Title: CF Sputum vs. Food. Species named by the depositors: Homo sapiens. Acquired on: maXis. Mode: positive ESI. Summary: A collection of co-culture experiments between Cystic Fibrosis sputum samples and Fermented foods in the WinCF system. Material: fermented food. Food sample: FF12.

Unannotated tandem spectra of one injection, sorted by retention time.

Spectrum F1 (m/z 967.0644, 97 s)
| m/z | rel. int. |
|---|---|
| 963.3520 | 150 |
| 923.9920 | 117 |
| 923.0259 | 355 |
| 922.0082 | 999 |
| 921.2689 | 101 |
| 888.7749 | 106 |
| 876.9269 | 120 |
| 869.4495 | 109 |
| 818.4929 | 136 |
| 769.5546 | 120 |
| 766.4697 | 98 |
| 764.8801 | 98 |
| 726.0027 | 112 |
| 719.7178 | 106 |
| 676.3121 | 194 |
| 675.0358 | 128 |
| 658.3757 | 120 |
| 602.9095 | 101 |
| 563.1826 | 194 |
| 491.1192 | 126 |
| 476.1430 | 128 |
| 449.1076 | 101 |
| 410.0240 | 183 |
| 382.9973 | 161 |
| 334.1453 | 126 |
| 330.1314 | 120 |
| 266.9615 | 109 |
| 135.0060 | 126 |

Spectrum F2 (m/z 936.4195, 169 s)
| m/z | rel. int. |
|---|---|
| 926.9086 | 111 |
| 871.4023 | 111 |
| 864.7023 | 133 |
| 817.3708 | 123 |
| 744.7502 | 117 |
| 734.2689 | 129 |
| 714.8358 | 131 |
| 671.2451 | 111 |
| 508.1090 | 121 |
| 461.2235 | 117 |
| 443.2461 | 115 |
| 431.1555 | 135 |
| 423.6598 | 129 |
| 413.1494 | 254 |
| 406.2451 | 137 |
| 387.2884 | 129 |
| 372.1297 | 127 |
| 353.1279 | 117 |
| 229.0815 | 111 |
| 222.1033 | 156 |
| 210.0760 | 287 |
| 205.0893 | 183 |
| 204.0867 | 999 |
| 186.0820 | 205 |
| 168.0691 | 125 |
| 150.0546 | 222 |
| 138.0580 | 195 |
| 61.0508 | 111 |

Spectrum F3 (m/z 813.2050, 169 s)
| m/z | rel. int. |
|---|---|
| 813.2022 | 999 |
| 811.4279 | 90 |
| 811.1930 | 97 |
| 796.1904 | 135 |
| 795.1913 | 530 |
| 735.2603 | 95 |
| 651.1312 | 93 |
| 570.3566 | 93 |
| 522.2260 | 105 |
| 490.1153 | 97 |
| 489.1002 | 115 |
| 471.0914 | 128 |
| 451.1023 | 92 |
| 450.1023 | 102 |
| 449.1081 | 95 |
| 430.0954 | 97 |
| 417.2200 | 133 |
| 358.1962 | 116 |
| 347.1098 | 161 |
| 341.2463 | 90 |
| 328.1083 | 97 |
| 317.0660 | 90 |
| 307.0759 | 97 |
| 287.0551 | 156 |
| 216.1020 | 108 |
| 183.0929 | 100 |
| 108.0459 | 95 |
| 68.9235 | 93 |

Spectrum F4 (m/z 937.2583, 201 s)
| m/z | rel. int. |
|---|---|
| 937.2626 | 61 |
| 935.2433 | 63 |
| 773.1945 | 156 |
| 757.2015 | 125 |
| 596.1498 | 65 |
| 595.1419 | 86 |
| 450.1092 | 90 |
| 449.1078 | 206 |
| 353.0759 | 61 |
| 348.0812 | 84 |
| 347.0790 | 85 |
| 330.0637 | 102 |
| 329.0711 | 112 |
| 310.1011 | 157 |
| 309.0963 | 302 |
| 306.0688 | 231 |
| 305.0654 | 999 |
| 291.0880 | 83 |
| 289.0694 | 76 |
| 288.0581 | 62 |
| 287.0550 | 501 |
| 165.0542 | 86 |
| 163.0388 | 61 |
| 148.0452 | 210 |
| 147.0446 | 943 |
| 145.0486 | 70 |
| 137.0246 | 186 |
| 119.0504 | 67 |

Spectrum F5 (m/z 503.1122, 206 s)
| m/z | rel. int. |
|---|---|
| 445.1983 | 60 |
| 439.7584 | 85 |
| 422.1023 | 56 |
| 413.0627 | 59 |
| 345.0463 | 62 |
| 336.7337 | 64 |
| 329.0841 | 183 |
| 328.0786 | 999 |
| 323.1235 | 66 |
| 306.0868 | 121 |
| 280.0875 | 59 |
| 278.1076 | 58 |
| 276.1262 | 57 |
| 213.1581 | 84 |
| 207.0724 | 58 |
| 201.1224 | 109 |
| 200.0144 | 83 |
| 192.0435 | 83 |
| 186.1638 | 59 |
| 178.0507 | 98 |
| 177.0537 | 152 |
| 169.0191 | 58 |
| 147.0447 | 61 |
| 130.0637 | 132 |
| 120.0855 | 65 |
| 119.0509 | 56 |
| 87.0457 | 56 |
| 86.0944 | 62 |

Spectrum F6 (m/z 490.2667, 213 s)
| m/z | rel. int. |
|---|---|
| 386.2327 | 38 |
| 325.3845 | 34 |
| 288.0586 | 171 |
| 287.0541 | 999 |
| 263.1386 | 143 |
| 251.1170 | 36 |
| 244.1167 | 40 |
| 239.1390 | 55 |
| 234.1364 | 37 |
| 219.1491 | 57 |
| 207.0649 | 136 |
| 179.0698 | 34 |
| 176.0420 | 62 |
| 175.0377 | 96 |
| 171.1162 | 37 |
| 167.0787 | 35 |
| 147.1218 | 39 |
| 147.0407 | 76 |
| 136.0704 | 71 |
| 130.0880 | 37 |
| 129.0336 | 35 |
| 127.0374 | 68 |
| 109.0307 | 44 |
| 105.0909 | 35 |
| 101.0388 | 37 |
| 97.9910 | 38 |
| 97.0253 | 37 |
| 91.0370 | 37 |

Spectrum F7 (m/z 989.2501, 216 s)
| m/z | rel. int. |
|---|---|
| 989.2486 | 999 |
| 980.2747 | 219 |
| 979.2665 | 332 |
| 972.2437 | 247 |
| 971.2342 | 502 |
| 950.2152 | 183 |
| 873.1901 | 155 |
| 844.1761 | 244 |
| 843.2106 | 165 |
| 839.1742 | 183 |
| 818.2139 | 183 |
| 728.3127 | 161 |
| 678.7592 | 186 |
| 585.0765 | 171 |
| 505.1157 | 174 |
| 463.1251 | 253 |
| 460.2292 | 189 |
| 450.1136 | 301 |
| 339.0979 | 177 |
| 321.0711 | 155 |
| 313.2195 | 183 |
| 310.0893 | 155 |
| 288.0591 | 180 |
| 287.0548 | 950 |
| 207.0621 | 317 |
| 177.0562 | 262 |
| 160.0775 | 192 |
| 105.8708 | 201 |

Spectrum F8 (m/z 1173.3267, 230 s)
| m/z | rel. int. |
|---|---|
| 1155.3411 | 102 |
| 1114.7173 | 86 |
| 994.4847 | 86 |
| 993.2796 | 108 |
| 879.1949 | 80 |
| 771.2321 | 86 |
| 708.2400 | 82 |
| 707.2019 | 120 |
| 657.4173 | 76 |
| 545.1505 | 88 |
| 531.1706 | 90 |
| 485.0108 | 76 |
| 450.1098 | 78 |
| 371.1219 | 163 |
| 370.1230 | 242 |
| 369.1181 | 999 |
| 351.1086 | 185 |
| 339.1012 | 92 |
| 305.0628 | 139 |
| 292.1105 | 86 |
| 287.0536 | 178 |
| 247.0920 | 84 |
| 207.0640 | 424 |
| 195.0652 | 82 |
| 178.0607 | 131 |
| 177.0528 | 568 |
| 149.9637 | 83 |
| 67.0452 | 92 |

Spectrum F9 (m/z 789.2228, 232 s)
| m/z | rel. int. |
|---|---|
| 557.0904 | 97 |
| 529.3138 | 99 |
| 463.2655 | 114 |
| 455.0078 | 97 |
| 412.2249 | 104 |
| 367.0538 | 99 |
| 340.1105 | 124 |
| 339.1071 | 243 |
| 331.0749 | 167 |
| 321.0963 | 188 |
| 301.1588 | 101 |
| 289.2806 | 112 |
| 288.0984 | 101 |
| 287.0573 | 340 |
| 261.2149 | 119 |
| 261.0800 | 96 |
| 252.1610 | 114 |
| 243.1707 | 102 |
| 213.1216 | 99 |
| 207.0704 | 102 |
| 199.1885 | 106 |
| 195.0608 | 101 |
| 178.0581 | 395 |
| 177.0558 | 999 |
| 167.0660 | 109 |
| 149.0620 | 145 |
| 145.0291 | 127 |
| 137.0578 | 107 |

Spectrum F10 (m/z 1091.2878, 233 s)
| m/z | rel. int. |
|---|---|
| 987.1266 | 86 |
| 950.2828 | 89 |
| 767.1929 | 119 |
| 737.2456 | 95 |
| 601.0369 | 121 |
| 562.1282 | 126 |
| 561.1132 | 291 |
| 538.0526 | 86 |
| 460.1699 | 80 |
| 400.0731 | 242 |
| 399.0702 | 999 |
| 370.1224 | 87 |
| 369.1200 | 165 |
| 353.0646 | 140 |
| 352.1128 | 108 |
| 338.4213 | 134 |
| 329.1066 | 97 |
| 301.0760 | 80 |
| 287.0872 | 95 |
| 287.0519 | 157 |
| 277.2274 | 92 |
| 243.1242 | 80 |
| 208.0736 | 115 |
| 207.0645 | 652 |
| 177.0514 | 118 |
| 175.0397 | 84 |
| 135.0083 | 108 |
| 119.0467 | 87 |

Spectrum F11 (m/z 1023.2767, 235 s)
| m/z | rel. int. |
|---|---|
| 1023.2675 | 202 |
| 857.1733 | 142 |
| 822.1714 | 142 |
| 812.1139 | 130 |
| 687.1431 | 113 |
| 655.1566 | 118 |
| 609.2571 | 125 |
| 515.2814 | 139 |
| 493.1260 | 175 |
| 473.2070 | 142 |
| 451.1281 | 178 |
| 430.2278 | 122 |
| 370.1390 | 137 |
| 369.1193 | 516 |
| 351.1083 | 295 |
| 340.1056 | 113 |
| 337.6978 | 120 |
| 332.1138 | 113 |
| 289.0576 | 130 |
| 288.0570 | 250 |
| 287.0566 | 999 |
| 209.0738 | 130 |
| 208.0751 | 139 |
| 207.0970 | 132 |
| 207.0650 | 447 |
| 177.0541 | 127 |
| 175.0365 | 132 |
| 104.0746 | 142 |

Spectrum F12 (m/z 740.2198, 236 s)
| m/z | rel. int. |
|---|---|
| 740.2191 | 129 |
| 606.3265 | 81 |
| 431.1023 | 84 |
| 418.1141 | 86 |
| 417.1192 | 170 |
| 417.0092 | 86 |
| 416.1145 | 440 |
| 397.9904 | 83 |
| 369.1149 | 107 |
| 360.2024 | 83 |
| 353.0348 | 93 |
| 299.0524 | 453 |
| 295.1387 | 84 |
| 287.0536 | 275 |
| 268.1647 | 83 |
| 260.1366 | 84 |
| 247.1296 | 97 |
| 242.1025 | 83 |
| 209.0618 | 87 |
| 208.0638 | 109 |
| 207.0642 | 999 |
| 178.0660 | 101 |
| 177.0555 | 182 |
| 176.0416 | 98 |
| 175.0402 | 383 |
| 155.0822 | 86 |
| 145.0701 | 91 |
| 132.0727 | 94 |
